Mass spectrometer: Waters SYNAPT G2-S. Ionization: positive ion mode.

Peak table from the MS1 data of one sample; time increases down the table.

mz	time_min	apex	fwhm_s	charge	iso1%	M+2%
118.066	2.34	3.5e5	17	-	-	-
145.029	2.34	1.9e5	17	-	-	-
274.069	2.34	8.9e4	25	-	-	-
117.034	2.34	4.3e4	21	-	-	-
149.060	2.34	3.5e4	17	-	-	-
123.045	2.34	3.4e4	21	-	-	-
186.055	2.34	3.0e4	25	-	-	-
158.060	2.34	1.9e4	17	-	-	-
180.066	2.34	1.1e4	22	-	-	-
397.110	2.34	4.5e3	58	-	-	-
234.075	2.34	4.2e3	17	-	-	-
395.131	2.42	3.6e4	29	-	-	-
447.110	2.42	2.9e4	12	-	-	-
130.066	2.42	2.6e4	21	1	13	-
443.187	2.42	1.2e4	33	-	-	-
267.121	2.42	1.1e4	42	-	-	-
219.101	2.42	7.1e3	21	-	-	-
425.177	2.42	6.9e3	49	1	32	-
311.146	2.42	6.3e3	37	-	-	-
237.074	2.42	6.3e3	16	-	-	-
393.114	2.42	6.1e3	21	-	-	-
339.105	2.42	5.3e3	21	-	-	-
373.147	2.42	5.3e3	32	-	-	-
323.110	2.42	4.4e3	41	-	-	-
229.105	2.42	4.2e3	16	-	-	-
247.095	2.42	3.7e3	29	-	-	-
257.083	2.42	3.5e3	29	-	-	-
302.196	2.48	5.1e4	17	1	17	-
283.115	2.48	4.6e4	25	-	-	-
259.100	2.48	2.1e4	21	-	-	-
285.130	2.48	1.3e4	16	-	-	-
350.087	2.48	7.7e3	17	-	-	-
469.203	2.48	4.4e3	17	-	-	-
311.183	2.48	3.5e3	32	-	-	-
262.107	2.48	3.2e3	46	-	-	-
391.099	2.54	3.3e4	29	-	-	-
381.116	2.54	1.6e4	16	1	20	-
367.136	2.54	1.5e4	16	-	-	-
239.089	2.54	1.1e4	20	-	-	-
177.091	2.54	8.0e3	16	-	-	-
